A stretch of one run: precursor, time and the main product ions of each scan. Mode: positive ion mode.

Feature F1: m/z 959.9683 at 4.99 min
307.248 125
329.015 133
350.233 151
372.190 133
377.114 134
437.111 157
468.459 155
496.773 192
501.216 123
668.485 170
705.130 215
795.141 125
796.412 125
859.787 120
884.205 217
927.974 120
934.934 159
959.971 999

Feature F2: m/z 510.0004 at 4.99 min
103.075 750
131.106 246
133.089 767
134.097 205
147.102 522
148.104 264
171.019 210
177.112 378
191.130 299
213.106 271
293.192 231
424.501 203
433.239 231
470.352 249
498.490 491
498.988 210
507.511 999
508.005 445

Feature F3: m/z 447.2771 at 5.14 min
103.076 37
117.091 142
131.109 88
147.105 74
187.113 35
194.120 39
199.094 33
213.109 41
238.143 42
283.176 33
289.186 52
296.202 36
388.214 34
444.268 61
444.774 94
445.266 59
445.770 37
447.275 999

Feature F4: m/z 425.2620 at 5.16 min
87.047 179
150.096 172
177.114 166
210.137 175
252.171 177
271.205 276
301.026 193
350.854 173
352.379 175
354.121 182
378.191 181
408.852 242
414.420 191
417.506 182
422.260 190
422.990 177
423.250 307
425.264 999

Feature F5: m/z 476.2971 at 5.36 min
89.059 55
103.077 134
117.092 134
133.087 70
147.102 115
161.121 89
191.129 40
205.141 39
209.129 44
237.172 35
267.182 44
299.180 34
417.258 31
473.290 132
473.791 95
473.818 72
474.308 63
476.295 999

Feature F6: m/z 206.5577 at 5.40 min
95.086 177
105.034 999
105.995 41
106.038 343
150.008 338
160.989 307
161.091 157
170.961 143
178.101 54
178.998 139
183.175 520
197.013 291

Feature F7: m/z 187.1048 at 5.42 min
96.053 227
109.102 381
113.130 232
113.987 381
123.114 180
131.999 767
134.939 206
145.007 222
150.009 383
167.090 269
167.216 337
168.022 355
169.022 172
173.021 402
176.102 331
183.175 999
184.159 104
187.108 517

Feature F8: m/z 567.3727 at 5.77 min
87.079 212
89.062 139
103.075 999
117.092 879
118.093 136
131.112 284
133.086 345
147.105 145
161.117 281
175.133 109
177.110 151
187.116 183
189.149 114
191.128 342
205.144 224
223.166 107
501.302 123
565.312 195

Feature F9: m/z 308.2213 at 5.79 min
153.089 147
184.070 52
193.070 162
207.806 97
226.106 138
228.025 162
230.938 149
284.914 52
291.202 144
305.296 87
306.166 134
308.221 999

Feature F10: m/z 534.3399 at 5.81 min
103.078 125
117.092 225
118.094 32
131.108 66
133.087 39
147.100 51
175.138 53
177.111 62
194.118 42
205.144 41
223.143 52
248.159 30
293.198 39
478.307 35
531.318 90
531.857 154
532.356 45
534.338 999

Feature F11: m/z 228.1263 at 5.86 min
99.079 246
109.105 469
140.001 517
147.980 335
158.008 75
173.982 363
176.973 240
204.017 944
209.224 236
211.204 517
212.199 352
213.081 212
217.075 178
217.120 489
222.031 999

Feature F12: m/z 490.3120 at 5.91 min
85.065 54
103.075 140
117.094 111
133.082 60
208.129 68
213.120 69
223.149 81
227.102 54
245.157 61
281.179 57
302.861 56
340.322 219
428.863 59
464.299 65
487.313 82
488.292 77
488.317 119
490.308 999

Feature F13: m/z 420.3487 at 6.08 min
104.072 96
121.097 151
129.089 198
131.107 133
219.929 116
276.894 128
288.919 125
298.022 101
316.304 111
322.154 119
359.865 153
366.384 175
383.087 131
386.876 206
402.182 92
411.171 87
418.307 127
420.349 999

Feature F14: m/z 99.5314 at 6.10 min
97.030 999
99.533 587

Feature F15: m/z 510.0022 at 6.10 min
101.064 343
133.090 361
159.127 619
199.130 291
246.925 442
250.913 324
253.207 291
293.173 321
303.237 387
422.188 450
436.794 302
498.489 855
498.652 328
499.130 435
501.451 339
507.507 999
508.329 394
508.372 604

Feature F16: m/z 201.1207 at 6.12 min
111.116 127
113.985 532
131.985 235
150.004 343
154.116 46
168.017 999
181.105 150

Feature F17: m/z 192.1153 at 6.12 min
83.065 164
113.988 158
131.995 358
135.045 187
150.019 137
168.021 999
170.974 116
172.960 162
172.977 131
173.030 155
174.973 464
176.172 130
186.035 120
189.063 87

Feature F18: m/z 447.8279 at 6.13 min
76.039 230
99.114 87
179.113 57
211.206 228
232.213 58
268.231 73
280.195 207
286.239 999
287.242 260
298.208 371
305.208 72
316.214 342
317.226 83
324.192 195
342.196 455
343.198 118
360.205 174
378.216 95

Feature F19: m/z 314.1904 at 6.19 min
91.058 643
169.078 404
173.088 507
189.102 565
189.164 419
201.021 424
217.049 429
241.154 492
247.075 317
250.159 419
259.060 390
262.168 658
271.176 492
281.138 336
294.170 512
302.678 327
306.187 356
314.188 999

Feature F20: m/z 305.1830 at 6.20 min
159.013 269
186.099 461
189.154 333
241.147 310
242.153 500
259.171 430
262.163 540
275.168 389
280.174 295
286.279 280
292.096 362
293.678 394
297.808 430
299.152 380
302.682 999
302.763 391
302.817 310
303.181 409

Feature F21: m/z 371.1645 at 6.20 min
167.046 102
214.074 126
266.953 97
272.884 97
273.077 26
283.262 102
310.309 56
317.963 113
319.272 29
325.116 93
331.212 55
337.204 105
348.230 92
351.190 77
352.134 35
361.319 64
369.203 51
371.163 999

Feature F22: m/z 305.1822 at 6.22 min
95.084 540
121.015 901
127.148 508
134.013 679
134.944 745
189.158 295
218.088 197
237.105 483
256.214 999
284.928 311
285.280 606
302.674 942
303.170 582

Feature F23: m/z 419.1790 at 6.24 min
110.976 57
149.018 61
252.140 58
277.012 61
330.993 58
336.262 57
337.106 59
341.276 106
365.139 195
366.153 72
373.224 67
383.163 139
385.293 59
401.161 206
402.175 71
403.168 105
408.013 53
419.180 999

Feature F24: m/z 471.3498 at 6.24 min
89.058 564
104.058 259
133.088 282
146.094 405
201.128 256
203.112 388
221.065 259
247.266 317
265.203 250
265.259 282
305.181 267
310.277 347
317.187 364
325.237 261
329.151 294
338.025 309
387.013 256
471.346 999

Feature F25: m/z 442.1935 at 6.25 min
123.081 106
139.021 98
195.124 102
227.213 118
258.999 99
293.124 94
356.045 96
363.313 236
365.167 117
383.156 211
386.824 191
419.175 999
419.221 95
432.301 98
435.151 115
437.187 506
438.189 289
442.198 479

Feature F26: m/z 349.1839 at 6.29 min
168.090 127
175.195 142
213.038 115
217.893 154
240.971 197
266.848 178
269.125 93
273.012 138
324.158 88
325.179 160
329.208 292
330.385 104
331.053 124
331.214 149
338.218 56
340.105 102
347.208 131
349.183 999

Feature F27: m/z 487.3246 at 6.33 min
89.060 125
125.121 100
133.085 164
183.073 118
233.160 80
244.136 79
291.237 78
373.318 97
402.884 80
408.334 130
414.199 81
431.169 116
433.313 83
438.377 112
450.502 86
453.917 103
484.279 173
487.324 999

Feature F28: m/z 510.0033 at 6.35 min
95.050 226
249.110 219
269.915 214
292.976 233
316.378 251
334.181 224
359.261 214
364.783 226
394.200 221
398.962 205
427.162 240
429.327 908
430.323 929
431.226 331
433.990 251
465.262 261
499.998 265
507.495 999

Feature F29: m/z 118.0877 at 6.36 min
118.035 117
118.086 999

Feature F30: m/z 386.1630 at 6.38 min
91.052 185
251.088 145
254.866 127
260.872 135
263.082 156
272.891 122
278.118 134
284.261 148
294.102 199
351.376 153
353.323 118
365.357 119
368.847 165
383.765 178
384.208 126
384.348 414
384.411 417
386.165 999

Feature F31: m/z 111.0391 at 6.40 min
74.930 587
79.019 714
97.028 999
99.012 880

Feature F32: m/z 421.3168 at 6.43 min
165.069 210
243.212 110
245.125 148
309.270 107
316.896 100
347.180 125
361.188 142
361.295 198
369.245 103
384.168 97
385.292 157
386.297 110
401.176 258
402.172 114
403.316 236
406.346 119
419.176 767
419.280 999

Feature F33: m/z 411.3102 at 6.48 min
85.102 118
141.088 96
245.071 124
285.192 81
300.882 97
309.282 138
311.809 218
335.290 95
339.113 115
353.061 183
363.883 157
386.882 137
388.186 140
391.463 121
392.181 105
393.174 167
409.238 92
411.308 999

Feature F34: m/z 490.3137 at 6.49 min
89.060 192
103.070 70
133.084 126
177.107 59
298.934 64
303.106 77
391.874 65
396.236 63
401.258 81
412.883 69
422.315 64
455.324 76
463.247 105
479.319 72
487.359 93
487.803 73
488.298 83
490.311 999

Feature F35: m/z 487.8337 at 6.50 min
89.061 532
133.086 999
134.090 476
161.185 589
188.108 693
261.105 518
277.098 424
283.168 857
289.157 599
290.048 495
336.315 664
381.186 885
404.232 509
426.990 471
461.906 452
465.798 490
479.320 801
479.836 466

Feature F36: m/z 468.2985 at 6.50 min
85.102 93
89.056 76
107.078 75
133.086 92
146.097 85
164.105 76
177.112 83
210.114 134
233.072 110
257.245 125
258.266 118
287.192 73
333.185 79
465.282 133
465.792 219
466.286 76
466.324 114
468.294 999

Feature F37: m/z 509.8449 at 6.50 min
89.062 708
133.093 538
166.162 351
177.110 715
208.108 311
263.076 381
280.188 358
327.200 344
347.144 287
415.256 297
467.225 307
484.294 368
494.282 448
498.497 341
501.312 371
502.339 291
507.334 999
507.503 735

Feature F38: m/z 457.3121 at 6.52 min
89.059 127
133.088 86
134.086 44
153.128 45
163.072 43
166.093 58
177.115 58
211.083 66
215.089 58
219.080 48
251.085 43
283.258 55
285.178 60
315.187 55
331.180 68
386.255 58
446.750 49
457.311 999

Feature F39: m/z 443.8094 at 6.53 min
85.103 721
89.058 655
133.089 794
189.054 999
191.982 688
210.119 768
222.147 688
232.129 860
233.073 781
243.150 714
289.162 708
309.280 979
333.212 906
351.703 661
359.179 794
421.269 761
435.285 953
435.812 668

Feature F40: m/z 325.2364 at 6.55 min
122.922 654
169.048 819
186.219 855
189.044 661
220.090 539
225.082 683
254.873 575
269.259 482
290.867 805
295.233 331
303.296 295
307.102 446
307.197 402
308.916 546
312.090 417
323.237 999

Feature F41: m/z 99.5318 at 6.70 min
88.024 999
90.525 325
90.594 95
91.789 46
97.532 282
99.533 829

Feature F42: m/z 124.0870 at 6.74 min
97.068 400
124.089 999

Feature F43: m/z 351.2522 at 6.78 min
151.098 553
151.120 999
194.909 677
303.169 545
314.260 553
326.246 718
331.210 693
332.299 421
333.305 413
334.002 99
339.218 603
349.189 429

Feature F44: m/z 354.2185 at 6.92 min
99.064 119
107.965 137
138.045 155
142.976 145
145.017 162
171.031 100
182.072 115
204.082 365
235.109 113
264.085 123
301.183 166
307.124 145
311.186 105
331.302 193
334.912 102
337.133 160
337.277 145
354.216 999

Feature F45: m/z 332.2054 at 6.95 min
89.059 82
148.087 64
158.117 56
167.066 74
169.056 86
193.037 56
213.084 95
213.100 126
219.057 90
257.063 54
261.241 44
263.074 61
283.250 116
284.273 142
314.212 67
316.124 63
319.106 61
332.204 999

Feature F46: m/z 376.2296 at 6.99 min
149.131 65
182.067 214
191.072 109
193.044 125
204.082 209
205.084 126
219.068 137
226.098 159
235.058 75
237.074 109
249.066 103
257.114 96
263.147 110
283.265 356
306.178 98
307.109 228
323.200 146
376.228 999

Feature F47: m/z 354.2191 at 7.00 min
151.051 60
160.058 332
173.052 78
175.034 62
182.062 108
204.085 74
205.037 54
226.100 213
235.103 263
279.171 140
281.083 73
283.267 294
285.184 58
293.142 72
331.295 56
337.116 92
349.312 64
354.219 999

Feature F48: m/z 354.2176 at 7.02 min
133.082 64
145.019 52
147.084 65
157.015 54
213.088 57
221.232 85
226.093 48
231.054 66
238.065 68
245.223 57
254.874 57
283.273 69
301.681 78
308.113 49
317.098 46
337.215 46
338.117 119
354.218 999

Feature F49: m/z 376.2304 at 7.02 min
107.074 53
182.066 149
189.075 81
204.086 171
219.055 100
239.248 59
246.817 48
247.900 31
248.983 17
263.090 67
286.184 75
295.254 54
301.181 98
331.210 56
349.263 33
358.303 57
366.223 68
376.234 999

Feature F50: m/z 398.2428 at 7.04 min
149.024 999
150.028 41
153.066 43
167.034 63
204.853 43
208.076 49
234.120 61
239.096 77
240.107 341
241.108 103
252.067 147
253.064 57
266.081 201
267.090 99
268.096 312
269.110 65
296.127 247
369.188 93

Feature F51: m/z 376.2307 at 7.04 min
132.044 181
133.084 185
133.102 56
182.072 333
201.214 42
204.093 83
248.102 313
255.237 121
263.076 161
307.108 284
318.835 42
341.304 150
347.304 250
351.129 199
356.228 118
359.177 148
376.228 999

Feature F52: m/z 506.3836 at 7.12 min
89.059 210
103.075 253
133.083 319
139.136 205
177.113 290
245.227 182
255.230 340
277.098 189
278.874 184
311.293 503
335.146 196
374.261 194
387.189 198
482.272 286
491.256 210
504.321 999
504.836 770
506.379 428

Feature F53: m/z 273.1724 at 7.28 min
107.070 33
132.042 76
153.053 42
154.057 999
175.025 32
190.043 32
219.056 86
237.067 79
251.163 96
251.790 38
263.082 169
273.173 634

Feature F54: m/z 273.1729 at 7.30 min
132.044 238
142.998 37
145.055 72
146.019 39
149.010 36
154.057 923
163.030 41
175.030 59
181.042 87
193.034 37
207.055 45
219.054 74
219.208 41
220.075 52
237.065 103
238.067 33
263.083 251
273.172 999

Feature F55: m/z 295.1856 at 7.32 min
145.054 53
154.058 28
167.081 49
176.072 189
194.055 33
207.056 47
211.052 29
215.066 28
219.057 113
222.208 28
237.066 29
237.094 45
245.074 82
263.080 97
283.267 76
283.289 45
293.207 30
295.185 999

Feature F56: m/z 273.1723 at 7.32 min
145.012 90
154.059 375
193.046 89
194.042 80
238.065 56
263.077 98
265.077 49
273.171 999

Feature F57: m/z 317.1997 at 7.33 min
98.104 113
167.060 210
173.128 88
175.035 141
176.070 147
198.084 153
200.081 132
219.055 105
219.071 116
261.201 126
263.075 80
265.088 92
284.272 92
289.089 85
299.189 118
307.105 290
315.196 129
317.200 999

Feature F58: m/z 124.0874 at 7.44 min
84.056 110
124.088 999

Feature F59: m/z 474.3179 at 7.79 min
89.058 156
91.083 131
102.069 214
217.145 105
282.881 105
313.279 110
335.293 106
351.198 144
375.200 138
415.329 129
419.229 124
427.360 123
463.824 218
471.293 131
471.810 232
472.256 123
472.363 211
474.321 999

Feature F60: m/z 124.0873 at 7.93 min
123.092 167
124.036 43
124.086 999

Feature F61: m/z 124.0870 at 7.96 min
123.091 168
124.038 43
124.087 999
124.127 46

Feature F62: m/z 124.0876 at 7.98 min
123.091 113
124.035 61
124.088 999

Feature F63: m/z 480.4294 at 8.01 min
83.021 169
89.060 262
123.091 161
152.078 227
173.158 237
175.130 250
221.146 151
239.151 202
301.251 179
324.321 189
325.086 187
383.330 202
409.194 139
438.825 146
463.398 999
463.961 217
464.412 441
465.470 220

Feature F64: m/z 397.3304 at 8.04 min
135.122 46
149.033 76
189.009 49
197.155 57
213.053 60
238.246 50
252.101 36
266.081 47
270.916 56
297.928 55
313.867 41
343.149 34
343.209 48
351.833 29
373.820 34
395.134 32
395.298 120
397.333 999

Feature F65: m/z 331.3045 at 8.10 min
95.019 202
99.063 235
147.082 140
165.100 235
175.118 213
240.240 213
257.116 182
272.872 133
274.170 244
284.851 153
313.287 153
329.188 180
331.301 999

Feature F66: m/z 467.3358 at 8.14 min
133.092 32
164.986 34
184.888 31
204.130 16
242.920 25
299.262 34
312.825 20
367.334 13
393.206 34
400.809 21
431.134 19
433.434 20
435.212 14
447.838 20
465.292 48
465.357 21
465.657 35
467.334 999

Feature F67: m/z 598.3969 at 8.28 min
117.089 155
169.196 132
177.117 145
264.870 134
271.163 143
285.279 200
358.267 185
378.220 136
381.377 173
441.320 132
447.413 168
522.286 170
532.866 146
542.947 207
564.728 275
587.410 162
595.911 157
598.398 999

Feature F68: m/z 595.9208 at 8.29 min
89.060 999
190.936 528
225.043 496
324.295 432
339.325 709
484.369 451
484.870 425
539.834 412
554.671 438
560.312 567
560.383 419
571.345 638
572.328 464
577.411 735
579.504 670
592.351 483
593.353 490
593.552 670

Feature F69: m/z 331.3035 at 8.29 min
117.070 170
145.115 220
163.110 211
163.937 166
180.918 172
233.079 136
238.176 216
251.209 57
280.886 138
311.276 129
312.182 129
313.304 71
329.153 62
329.229 131
329.286 120
331.302 999

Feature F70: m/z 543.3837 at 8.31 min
85.099 517
102.067 321
103.074 287
133.089 574
170.205 307
258.186 493
262.215 287
303.835 270
305.165 283
399.269 290
406.749 321
481.252 273
510.296 277
510.342 341
523.700 270
527.831 307
540.835 270
543.380 999

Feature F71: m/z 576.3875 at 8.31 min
167.085 278
193.012 214
210.122 348
308.840 223
331.167 198
339.092 192
340.924 195
346.003 223
380.658 220
418.754 198
429.079 270
498.360 198
560.441 242
573.380 192
573.428 331
573.500 225
574.407 189
576.379 999

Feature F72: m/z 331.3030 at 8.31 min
113.057 96
169.867 312
180.925 704
200.849 535
284.819 999
285.794 551
285.819 767
303.274 911
308.909 464
313.330 791

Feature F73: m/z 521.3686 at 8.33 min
89.058 999
102.067 606
190.913 676
275.948 439
297.315 387
356.296 485
357.332 572
420.215 410
463.241 514
466.388 525
488.327 606
488.836 393
489.336 393
495.529 618
501.425 421
505.383 439
518.338 491
519.356 883

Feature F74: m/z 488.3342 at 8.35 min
89.060 87
101.069 53
133.087 52
166.107 27
177.113 33
228.933 28
232.132 27
283.174 31
333.184 25
351.201 35
351.225 25
455.329 26
481.260 127
482.267 24
482.285 23
485.323 35
485.863 37
488.335 999

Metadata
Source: Homo sapiens
MS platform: maXis
Extract: ethanol-water 1:1
Material: facial skin swab
Clinical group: healthy
Method: C18 reverse phase, ESI positive, maXis
Title: Shiseido skin samples
